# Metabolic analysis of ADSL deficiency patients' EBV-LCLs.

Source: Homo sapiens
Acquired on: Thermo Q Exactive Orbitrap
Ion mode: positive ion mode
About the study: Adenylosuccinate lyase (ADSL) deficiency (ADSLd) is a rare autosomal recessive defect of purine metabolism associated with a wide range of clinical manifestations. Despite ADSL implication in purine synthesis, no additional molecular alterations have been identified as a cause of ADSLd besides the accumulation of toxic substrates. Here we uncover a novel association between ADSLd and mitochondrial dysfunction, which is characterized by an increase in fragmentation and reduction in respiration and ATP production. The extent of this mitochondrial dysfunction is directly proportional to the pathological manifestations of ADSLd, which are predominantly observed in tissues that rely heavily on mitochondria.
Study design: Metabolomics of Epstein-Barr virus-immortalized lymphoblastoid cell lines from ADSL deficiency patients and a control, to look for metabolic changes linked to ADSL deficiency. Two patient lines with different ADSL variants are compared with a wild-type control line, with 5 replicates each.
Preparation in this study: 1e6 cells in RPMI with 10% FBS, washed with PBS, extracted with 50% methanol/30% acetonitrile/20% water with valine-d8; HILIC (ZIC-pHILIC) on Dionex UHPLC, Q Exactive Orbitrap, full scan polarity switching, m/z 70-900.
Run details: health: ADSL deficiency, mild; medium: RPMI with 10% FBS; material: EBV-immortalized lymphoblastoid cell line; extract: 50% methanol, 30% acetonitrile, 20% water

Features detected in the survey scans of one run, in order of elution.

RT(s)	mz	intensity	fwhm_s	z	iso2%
154	302.305	4.2e5	5	-	-
154	257.100	4.1e5	5	-	-
154	184.133	4.1e5	6	-	-
154	173.092	3.9e5	5	-	-
154	522.356	3.8e5	5	-	-
154	142.086	3.8e5	13	-	-
154	154.086	3.7e5	6	-	-
154	198.149	3.7e5	5	-	-
154	216.123	3.6e5	6	-	-
154	237.123	3.6e5	5	-	-
154	280.166	3.5e5	6	-	-
154	225.123	3.4e5	5	-	-
154	252.159	3.3e5	4	-	-
154	252.144	3.3e5	7	-	-
154	400.342	3.3e5	4	-	-
154	187.108	3.3e5	8	-	-
154	120.066	3.2e5	5	-	-
154	153.091	3.1e5	5	-	-
154	227.175	3.1e5	5	-	-
154	191.082	3.0e5	9	-	-
154	229.118	3.0e5	7	-	-
154	174.055	2.9e5	5	-	-
154	258.170	2.7e5	6	-	-
154	187.144	2.6e5	8	-	-
154	169.134	2.6e5	6	-	-
154	148.087	2.6e5	82	-	-
154	342.202	2.5e5	7	-	-
154	216.159	2.4e5	5	-	-
154	246.134	2.4e5	6	-	-
154	254.140	2.4e5	10	-	-
154	214.107	2.4e5	6	-	-
154	149.071	2.3e5	7	-	-
154	183.102	2.3e5	5	-	-
154	212.128	2.3e5	6	-	-
154	200.128	2.2e5	7	-	-
154	111.055	2.2e5	119	-	-
154	182.081	2.2e5	11	-	-
154	211.108	2.2e5	6	-	-
154	226.144	2.1e5	6	-	-
154	230.175	2.1e5	7	-	-
154	248.164	1.9e5	8	-	-
154	264.144	1.9e5	4	-	-
154	214.144	1.9e5	9	-	-
154	169.097	1.8e5	8	-	-
154	208.097	1.8e5	5	-	-
154	112.076	1.6e5	13	-	-
154	282.170	1.6e5	6	-	-
154	131.082	1.5e5	14	-	-
154	248.150	1.5e5	11	-	-
154	94.065	1.5e5	113	-	-
154	224.128	1.4e5	10	-	-
154	159.113	1.4e5	6	-	-
154	140.107	1.4e5	9	-	-
154	288.144	1.4e5	6	-	-
154	195.113	1.4e5	9	-	-
154	242.284	1.4e5	7	-	-
154	155.118	1.3e5	11	-	-
154	260.149	1.3e5	10	-	-
154	209.092	1.3e5	12	-	-
154	242.139	1.3e5	10	-	-
154	238.144	1.3e5	10	-	-
154	222.112	1.2e5	15	-	-
155	130.086	1.0e6	6	-	-
155	210.110	8.9e5	5	-	-
155	209.102	8.3e5	5	-	-
155	140.071	8.1e5	5	-	-
155	215.139	7.1e5	5	-	-
155	263.096	6.9e5	5	-	-
155	150.055	6.7e5	9	-	-
155	192.069	6.4e5	5	-	-
155	155.082	6.2e5	5	-	-
155	86.060	6.2e5	53	-	-
155	259.129	5.4e5	5	-	-
155	147.076	5.2e5	4	-	-
155	326.378	5.1e5	5	-	-
155	210.080	5.1e5	5	-	-
155	158.081	5.0e5	13	-	-
155	164.082	4.9e5	5	-	-
155	198.113	4.6e5	6	-	-
155	97.040	4.4e5	13	-	-
155	217.155	4.4e5	5	-	-
155	203.139	4.2e5	6	-	-
155	206.140	3.9e5	5	-	-
155	156.102	3.8e5	15	-	-
155	231.170	3.2e5	6	-	-
155	157.097	3.1e5	20	-	-
155	128.071	3.1e5	56	-	-
155	260.185	3.0e5	5	-	-
155	166.086	3.0e5	6	-	-
155	199.108	2.6e5	8	-	-
155	185.092	2.4e5	9	-	-
155	145.097	2.4e5	233	-	-
155	138.055	2.3e5	9	-	-
155	98.071	2.3e5	9	-	-
155	184.097	2.2e5	9	-	-
155	244.118	2.2e5	8	-	-
155	196.097	2.2e5	7	-	-
155	107.060	1.8e5	13	-	-
155	256.154	1.8e5	8	-	-
155	227.139	1.7e5	10	-	-
155	128.107	1.6e5	23	-	-
155	110.071	1.5e5	19	-	-
155	197.129	1.4e5	9	-	-
155	102.055	1.3e5	10	-	-
155	218.103	1.2e5	20	-	-
155	243.134	1.2e5	5	-	-
155	226.107	1.1e5	11	-	-
155	268.154	1.0e5	34	-	-
155	200.092	1.0e5	9	-	-
157	141.066	9.9e5	19	-	-
157	126.066	2.7e5	6	-	-
157	203.103	2.7e5	11	-	-
157	113.071	1.9e5	20	-	-
157	153.102	1.7e5	6	-	-
157	89.071	1.4e5	53	-	-
157	151.087	1.0e5	50	-	-
158	174.112	3.1e5	16	-	-
158	206.118	1.9e5	9	-	-
159	169.061	1.1e5	16	-	-
159	177.055	9.1e4	31	-	-
160	176.092	3.5e5	16	-	-
160	134.081	3.0e5	13	-	-
160	106.086	1.6e5	11	-	-
160	312.362	1.3e5	9	-	-
160	430.389	1.0e5	18	-	-
160	529.356	9.3e4	9	-	-
162	157.170	5.3e5	228	1	-
162	74.096	5.0e5	175	-	-
162	138.066	3.5e5	161	-	-
162	332.331	2.0e5	21	-	-
162	134.060	1.9e5	9	-	-
162	212.084	1.5e5	28	-	-
163	179.128	8.2e4	14	-	-
164	168.946	3.5e5	63	-	-
164	537.166	1.1e5	9	-	-
164	221.138	8.1e4	97	-	-
164	261.160	7.9e4	13	-	-
164	115.050	7.8e4	10	-	-
166	111.117	5.6e5	149	-	-
166	250.988	1.4e5	71	-	-
167	244.154	2.5e5	11	-	-
168	362.023	1.1e5	32	-	-
168	202.922	8.0e4	14	-	-
169	266.139	9.9e4	9	-	-
169	211.144	7.9e4	13	-	-
171	164.092	6.4e5	10	-	-
171	146.081	4.6e5	37	-	-
171	98.984	2.6e5	6	-	-
171	180.045	1.8e5	23	-	-
171	402.358	1.6e5	27	-	-
171	288.225	1.1e5	97	-	-
172	284.331	1.7e5	23	-	-
172	358.050	1.1e5	76	-	-
172	140.071	1.1e5	6	-	-
173	99.055	3.7e5	287	-	-
173	90.055	1.7e5	28	-	-
174	304.300	6.6e5	32	-	-
174	173.081	1.7e5	15	-	-
174	176.038	1.2e5	25	-	-
174	222.170	1.2e5	104	-	-
174	97.991	1.2e5	27	-	-
176	233.152	2.4e5	11	-	-
176	245.113	2.0e5	13	-	-
176	186.124	1.2e5	56	-	-
176	85.027	1.2e5	11	-	-
177	296.052	1.1e5	58	-	-
177	370.368	1.1e5	23	-	-
177	146.165	8.3e4	30	-	-
178	218.110	8.6e4	34	-	-
178	72.081	8.3e4	22	-	-
180	305.303	1.6e5	34	-	-
180	140.071	1.2e5	11	-	-
180	570.457	8.5e4	71	-	-
181	222.122	1.3e5	23	-	-
181	74.060	1.0e5	16	-	-
182	100.112	3.7e5	174	-	-
183	190.957	8.8e4	28	-	-
183	416.212	8.8e4	25	-	-
183	101.074	7.9e4	19	-	-
185	245.095	2.0e5	23	-	-
185	275.103	1.8e5	49	-	-
185	264.159	9.9e4	30	-	-
185	318.900	9.7e4	57	-	-
185	309.204	8.5e4	47	-	-
186	212.128	1.2e5	20	-	-
186	208.097	8.3e4	11	-	-
186	172.110	8.2e4	62	-	-
187	139.018	4.5e5	120	-	-
187	132.066	3.5e5	30	-	-
187	187.058	1.2e5	24	-	-
188	296.918	1.1e5	52	-	-
188	182.056	1.1e5	23	-	-
188	269.101	9.6e4	11	-	-
190	156.066	3.4e5	24	-	-
190	174.076	2.3e5	23	-	-
190	196.097	1.5e5	39	-	-
191	140.070	9.4e4	8	-	-
191	165.076	8.1e4	19	-	-
192	88.076	1.0e6	11	1	-
192	198.087	6.5e5	24	1	-
192	479.192	1.2e5	13	-	-
192	188.958	1.2e5	24	-	-
192	360.047	1.1e5	52	-	-
192	314.180	8.7e4	24	-	-
192	340.882	8.2e4	21	-	-
193	144.928	1.9e5	63	-	-
193	139.050	1.6e5	25	-	-
193	430.071	9.4e4	91	-	-
193	365.207	9.3e4	23	-	-
193	342.336	8.8e4	22	-	-
195	162.076	3.1e5	25	-	-
195	167.082	1.7e5	94	-	-
195	178.107	1.1e5	19	-	-
197	127.050	4.0e5	28	-	-
197	114.055	1.8e5	22	-	-
197	120.066	9.5e4	23	-	-
199	215.139	2.8e5	14	-	-
199	208.064	1.0e5	23	-	-
199	167.095	9.4e4	30	-	-
199	137.065	8.0e4	19	-	-
201	96.044	2.9e5	13	-	-
201	274.910	1.8e5	57	-	-
202	164.067	1.1e5	73	-	-
202	239.089	1.1e5	68	-	-
202	353.116	8.6e4	23	-	-
202	214.117	7.9e4	15	-	-
204	258.170	1.8e5	10	-	-
204	200.201	9.6e4	91	-	-
205	148.060	1.3e5	11	-	-
205	212.128	1.2e5	9	-	-
205	114.078	9.9e4	13	-	-
205	382.343	9.0e4	18	-	-
207	114.070	2.7e5	14	-	-
207	114.055	2.0e5	10	-	-
209	228.269	8.0e5	43	-	-
209	325.154	2.5e5	15	-	-
210	115.063	4.2e5	13	-	-
210	177.075	3.1e5	13	-	-
210	152.022	1.7e5	13	-	-
210	249.107	1.5e5	8	-	-
210	219.136	1.1e5	13	-	-
210	442.064	8.6e4	5	-	-
211	155.093	9.4e4	11	-	-
211	137.069	9.0e4	9	-	-
212	115.087	2.7e5	10	-	-
212	235.129	1.8e5	11	-	-
212	146.118	1.4e5	18	-	-
212	320.243	1.2e5	82	-	-
212	352.198	1.0e5	16	-	-
212	142.117	8.3e4	57	-	-
214	158.118	7.7e5	16	-	-
214	203.103	5.2e5	27	-	-
214	242.158	1.5e5	83	-	-
214	175.108	1.3e5	13	-	-
214	147.113	1.2e5	23	-	-
214	166.073	1.1e5	11	-	-
214	140.071	1.1e5	23	-	-
214	199.180	9.9e4	58	-	-
214	172.170	9.1e4	43	-	-
214	165.102	8.4e4	28	-	-
215	372.186	9.6e4	38	-	-
216	252.997	2.6e5	174	-	-
216	229.155	2.6e5	20	-	-
216	117.066	1.3e5	32	-	-
216	145.061	1.2e5	14	-	-
217	241.155	9.8e5	221	-	-
217	81.045	8.6e5	76	-	-
217	251.000	3.9e5	280	-	-
217	186.076	2.4e5	51	-	-
217	200.173	2.0e5	123	-	-
217	114.055	1.6e5	16	-	-
217	229.272	1.3e5	39	-	-
217	147.984	1.3e5	89	-	-
217	188.035	1.2e5	10	-	-
217	138.091	1.1e5	13	-	-
217	235.154	1.1e5	37	-	-
217	115.075	7.9e4	43	-	-
219	212.085	1.9e5	72	-	-
219	151.087	7.8e4	52	-	-
220	189.073	5.4e5	15	-	-
220	273.167	2.6e5	8	-	-
220	139.050	1.7e5	15	-	-
220	144.081	1.5e5	14	-	-
220	166.079	1.2e5	14	-	-
220	223.169	8.7e4	15	-	-
220	149.060	8.4e4	15	-	-
221	103.054	2.9e5	16	-	-
221	263.110	2.5e5	14	-	-
221	227.139	1.9e5	35	-	-
221	118.065	1.9e5	19	-	-
221	180.159	1.1e5	40	-	-
221	224.186	1.1e5	59	-	-
223	121.084	4.2e5	16	-	-
223	178.086	2.1e5	29	-	-
223	159.113	1.0e5	24	-	-
224	207.113	3.3e5	18	-	-
224	98.984	2.7e5	9	-	-
224	159.076	1.5e5	20	-	-
224	250.043	1.4e5	14	-	-
224	190.086	1.1e5	15	-	-
225	210.050	1.7e5	16	-	-
226	166.080	9.3e4	14	-	-
228	239.106	1.0e6	27	-	-
228	139.050	1.3e5	6	-	-
231	240.109	1.6e5	23	-	-
231	102.055	1.1e5	11	-	-
231	248.160	1.0e5	15	-	-
231	333.189	9.7e4	52	-	-
231	149.100	9.2e4	33	-	-
231	172.080	8.6e4	23	-	-
233	139.098	2.7e5	15	-	-
233	261.088	2.1e5	27	-	-
233	258.991	1.2e5	19	-	-
233	158.096	7.9e4	44	-	-
234	342.202	1.1e5	38	-	-
234	174.076	8.3e4	37	-	-
235	325.038	3.3e5	26	-	-
235	220.182	8.4e4	113	-	-
235	288.253	8.1e4	66	-	-
238	174.014	3.0e5	29	-	-
238	200.054	2.5e5	13	-	-
238	275.104	2.2e5	52	-	-
238	303.056	1.7e5	28	-	-
238	175.002	1.2e5	11	-	-
238	215.094	1.2e5	39	-	-
238	198.088	1.2e5	26	-	-
238	347.020	7.9e4	15	-	-
239	241.079	6.6e5	29	1	-
239	298.083	1.3e5	16	-	-
240	201.124	2.6e5	34	-	-
240	98.984	2.5e5	15	-	-
240	226.069	1.2e5	40	-	-
240	202.071	1.2e5	30	-	-
240	184.061	1.1e5	32	-	-
240	540.447	9.5e4	109	-	-
240	401.247	8.9e4	40	-	-
242	191.128	1.2e5	48	-	-
242	111.044	1.1e5	37	-	-
243	171.076	8.7e5	33	-	-
243	86.096	8.0e5	9	-	-
243	187.108	4.2e5	37	-	-
243	319.971	8.9e4	24	-	-
243	302.147	8.7e4	43	-	-
243	133.076	8.6e4	13	-	-
243	167.095	8.4e4	21	-	-
243	212.065	8.3e4	21	-	-
243	158.173	8.1e4	4	-	-
244	262.165	2.9e5	24	-	-
244	214.006	2.3e5	29	-	-
244	385.102	2.0e5	30	-	-
244	275.258	9.1e4	43	-	-
245	195.996	3.1e5	32	-	-
245	279.978	1.5e5	31	-	-
247	234.145	6.7e5	19	-	-
247	84.044	1.4e5	38	-	-
247	215.040	1.1e5	24	-	-
247	232.118	9.5e4	68	-	-
248	228.098	6.8e5	16	-	-
248	250.080	5.8e5	16	1	-
248	98.984	2.9e5	7	-	-
248	76.076	2.3e5	19	-	-
248	145.105	1.1e5	14	-	-
248	179.128	1.0e5	77	-	-
248	208.119	9.8e4	19	-	-
248	190.127	8.4e4	35	-	-
249	183.113	1.1e5	30	-	-
249	211.108	8.4e4	10	-	-
249	168.066	8.1e4	26	-	-
250	262.124	9.9e4	26	-	-
250	251.175	9.5e4	46	-	-
252	216.066	6.0e5	54	-	-
252	236.073	2.5e5	58	-	-
252	193.095	2.4e5	43	-	-
252	220.101	2.0e5	32	-	-
252	240.171	1.7e5	35	-	-
253	164.092	3.6e5	15	-	-
253	217.118	2.4e5	34	-	-
253	212.106	1.9e5	100	-	-
253	101.074	1.7e5	8	-	-
253	406.203	1.2e5	68	-	-
253	201.087	9.6e4	47	-	-
254	146.081	3.2e5	21	-	-
254	139.050	1.6e5	11	-	-
254	196.080	1.5e5	44	-	-
254	107.070	1.2e5	179	-	-
254	132.060	8.9e4	11	-	-
255	141.066	2.8e5	33	-	-
255	204.096	2.6e5	4	-	-
255	195.088	2.6e5	53	-	-
255	172.060	2.1e5	19	-	-
255	212.104	1.6e5	44	-	-
255	514.312	1.5e5	8	-	-
255	190.090	1.3e5	24	-	-
255	103.087	1.2e5	23	-	-
255	228.084	9.9e4	18	-	-
255	186.222	8.1e4	64	-	-
257	370.234	4.1e5	14	-	-
257	161.092	1.9e5	20	-	-
257	117.102	1.4e5	11	-	-
257	218.102	9.5e4	47	-	-
